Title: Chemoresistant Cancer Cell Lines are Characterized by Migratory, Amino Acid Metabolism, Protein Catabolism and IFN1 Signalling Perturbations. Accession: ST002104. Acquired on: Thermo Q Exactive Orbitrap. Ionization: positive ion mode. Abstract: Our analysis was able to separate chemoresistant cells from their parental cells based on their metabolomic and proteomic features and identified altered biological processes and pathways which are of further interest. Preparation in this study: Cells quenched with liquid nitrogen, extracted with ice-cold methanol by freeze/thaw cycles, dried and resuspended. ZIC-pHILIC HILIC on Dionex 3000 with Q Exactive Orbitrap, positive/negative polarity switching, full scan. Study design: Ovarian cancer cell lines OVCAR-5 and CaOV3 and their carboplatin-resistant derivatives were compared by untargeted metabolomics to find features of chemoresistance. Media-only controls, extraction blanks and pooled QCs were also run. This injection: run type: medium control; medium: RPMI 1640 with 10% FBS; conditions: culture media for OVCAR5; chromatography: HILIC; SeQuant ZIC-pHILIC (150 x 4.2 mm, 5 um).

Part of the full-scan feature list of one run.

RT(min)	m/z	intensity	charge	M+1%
0.37	145.0007	4.1e6	-	-
0.79	145.0008	3.3e6	-	-
1.57	145.0013	4.3e6	-	-
1.63	145.0043	3.7e6	-	-
1.77	145.0010	4.7e6	-	-
1.90	105.9537	1.3e7	-	-
2.07	145.0008	4.6e6	-	-
2.19	145.0043	4.0e6	-	-
2.19	144.9632	4.0e6	-	-
2.34	145.0009	3.4e6	-	-
2.63	145.0007	3.7e6	-	-
2.90	145.0011	4.3e6	-	-
2.92	373.2332	3.5e6	-	-
2.98	144.9599	4.6e6	-	-
3.04	492.3233	7.6e6	1	32
3.09	934.6405	2.3e7	1	61
3.09	708.5115	6.1e6	1	50
3.10	801.5519	1.1e7	1	50
3.10	730.4884	4.1e6	1	42
3.13	663.4536	4.9e7	1	50
3.13	473.3182	2.2e7	1	36
3.13	674.4619	1.8e7	1	40
3.13	586.4391	9.0e6	1	43
3.13	618.3130	6.9e6	1	33
3.13	1194.8194	6.6e6	1	78
3.15	680.4789	1.9e8	1	48
3.15	490.3449	3.1e7	1	33
3.15	386.3265	1.5e7	1	18
3.16	403.2327	8.1e6	1	22
3.16	351.2892	7.1e6	-	-
3.18	750.4061	5.8e7	1	51
3.18	391.2842	5.7e7	1	29
3.18	558.5096	6.0e6	-	-
3.19	742.6369	2.8e7	1	45
3.19	741.6404	6.0e6	-	-
3.19	1000.7886	5.1e6	1	68
3.19	502.3167	4.1e6	1	34
3.19	530.4785	3.8e6	-	-
3.21	709.3775	7.8e6	1	61
3.21	149.0231	7.4e6	-	-
3.21	615.5746	4.8e6	-	-
3.21	418.3526	4.1e6	1	36
3.21	551.5029	3.8e6	1	38
3.22	586.5407	2.2e7	1	45
3.22	355.3682	9.1e6	-	-
3.22	113.0963	5.3e6	-	-
3.24	377.3454	2.1e7	-	-
3.24	360.3190	9.8e6	-	-
3.24	341.3044	9.7e6	-	-
3.24	713.6086	8.7e6	-	-
3.24	415.3416	4.4e6	1	28
3.28	421.3170	7.3e6	1	32
3.30	338.3416	1.6e8	1	25
3.30	450.3791	2.2e7	1	31
3.30	299.2581	6.6e6	-	-
3.30	675.6754	5.8e6	-	-
3.30	374.3261	3.9e6	-	-
3.30	366.3727	3.5e6	-	-
3.31	376.3419	9.1e7	-	-
3.31	359.3155	3.5e7	-	-
3.31	614.5715	1.1e7	-	-
3.31	761.5873	7.7e6	-	-
3.31	316.2846	5.2e6	1	21
3.31	696.6490	4.4e6	-	-
3.33	336.3263	5.5e6	1	25
3.33	391.3230	4.0e6	-	-
3.33	354.3368	3.5e6	-	-
3.33	310.3104	3.5e6	-	-
3.34	422.3476	2.0e7	-	-
3.36	373.2947	5.2e6	1	25
3.36	355.2847	5.0e6	-	-
3.36	751.5087	3.7e6	-	-
3.37	393.2857	5.4e8	1	24
3.37	376.2590	1.0e8	1	24
3.39	768.5374	6.3e7	-	-
3.39	390.3212	1.8e7	-	-
3.39	356.2801	3.3e6	-	-
3.40	369.2998	2.6e7	-	-
3.40	788.6141	5.7e6	-	-
3.40	810.5981	4.3e6	-	-
3.42	760.5838	1.5e7	-	-
3.42	770.5432	9.7e6	-	-
3.42	423.3509	4.9e6	-	-
3.42	734.5680	3.4e6	1	39
3.43	704.5776	8.8e6	-	-
3.43	701.5578	4.5e6	-	-
3.43	393.2325	3.7e6	-	-
3.45	387.3104	3.8e8	1	24
3.45	404.3369	4.0e7	1	24
3.45	279.1591	6.2e6	-	-
3.45	786.5985	4.5e6	-	-
3.46	409.2928	1.6e7	1	25
3.46	370.3034	6.8e6	-	-
3.49	769.5405	3.0e7	-	-
3.49	703.5742	1.9e7	-	-
3.49	414.2852	3.5e6	-	-
3.49	705.5838	3.5e6	-	-
3.49	375.3101	3.3e6	-	-
3.51	357.2999	3.6e6	-	-
3.55	686.5735	3.2e7	1	43
3.58	685.5768	7.8e6	-	-
3.61	367.1320	3.6e8	1	19
3.61	389.1143	6.1e6	1	29
3.63	658.5429	3.5e6	1	38
3.66	272.1856	8.1e6	-	-
3.67	255.1589	4.3e6	-	-
3.69	714.6051	3.6e7	-	-
3.69	288.2532	9.4e6	1	20
3.70	522.3558	4.1e7	1	32
3.70	525.3748	1.8e7	1	21
3.70	510.3558	4.8e6	1	37
3.72	228.1957	8.0e6	-	-
3.74	715.6084	1.6e7	1	27
3.75	524.3714	6.6e7	-	-
3.75	480.3452	3.9e6	1	30
3.78	380.1633	5.4e6	-	-
3.80	496.3400	8.2e7	-	-
3.80	207.1592	4.9e7	1	10
3.80	224.1857	3.8e7	1	12
3.80	373.0617	3.8e6	-	-
3.81	357.0878	3.2e7	1	18
3.83	176.0706	3.9e7	1	12
3.83	91.0547	7.0e6	-	-
3.83	114.0372	6.2e6	-	-
3.83	691.1858	5.7e6	1	39
3.84	335.1058	3.4e8	1	18
3.84	352.1323	1.4e8	1	18
3.84	686.2305	1.2e7	1	31
3.86	160.0427	1.0e8	1	8
3.86	497.3434	2.1e7	1	19
3.87	340.2596	7.0e6	2	50
3.87	307.1112	3.7e6	1	28
3.98	244.1907	4.2e6	-	-
4.05	382.3009	6.2e6	-	-
4.05	680.5240	3.9e6	-	-
4.05	432.2804	3.6e6	-	-
4.07	696.5377	5.8e6	1	41
4.13	388.2539	3.9e6	-	-
4.14	192.1020	3.9e6	1	15
4.23	340.2596	4.2e6	-	-
4.28	587.4888	8.8e6	-	-
4.28	585.4887	6.9e6	-	-
4.29	453.3437	7.2e7	1	26
4.29	470.3703	2.7e7	1	28
4.29	344.2276	4.0e6	1	21
4.31	633.2409	5.4e6	1	40
4.31	300.2017	4.7e6	1	17
4.31	355.1319	3.5e6	-	-
4.32	227.1754	8.5e7	1	13
4.32	325.1216	3.6e7	1	16
4.32	244.2014	2.0e7	-	-
4.32	599.4016	1.7e7	1	39
4.32	395.2151	1.5e7	1	23
4.32	309.1267	1.4e7	1	15
4.32	259.2203	8.0e6	-	-
4.32	515.1698	8.0e6	1	24
4.32	454.1105	6.7e6	1	21
4.32	616.4278	5.4e6	1	34
4.32	307.1113	4.5e6	-	-
4.32	462.3493	4.0e6	2	86
4.32	149.1327	3.6e6	-	-
4.32	354.1273	3.6e6	-	-
4.32	425.1377	3.5e6	1	21
4.32	430.3342	3.3e6	-	-
4.32	347.1033	3.3e6	1	20
4.34	373.2332	2.4e8	1	21
4.34	558.4540	3.2e7	1	34
4.34	586.4855	2.6e7	-	-
4.34	185.1538	1.6e7	1	14
4.34	220.1908	1.2e7	1	10
4.34	203.1643	8.9e6	1	14
4.34	167.1432	8.2e6	1	15
4.34	557.4571	7.4e6	-	-
4.34	236.1857	3.9e6	-	-
4.47	348.3106	4.1e7	-	-
4.47	331.2841	2.6e7	-	-
4.47	481.2114	8.0e6	1	25
4.47	171.1129	7.5e6	-	-
4.47	360.3190	7.3e6	1	13
4.47	349.2647	6.8e6	2	46
4.47	711.5741	5.4e6	-	-
4.47	354.2693	4.5e6	-	-
4.52	381.2972	2.3e7	1	25
4.52	353.2660	2.0e7	-	-
4.52	349.3139	9.5e6	1	12
4.52	313.2733	6.2e6	-	-
4.52	332.2876	5.5e6	1	16
4.52	172.0969	4.8e6	-	-
4.52	467.1960	3.4e6	1	27
4.53	739.6058	4.4e6	-	-
4.55	615.4033	4.9e6	-	-
4.61	194.0812	2.0e7	1	11
4.70	174.0762	5.2e6	1	10
4.70	128.0708	3.7e6	-	-
4.90	212.0952	8.5e7	-	-
4.93	375.0983	1.5e7	1	22
4.99	213.0988	6.5e6	-	-
5.00	353.1163	1.4e8	1	20
5.00	727.2074	5.2e6	-	-
5.02	309.1265	7.3e6	1	18
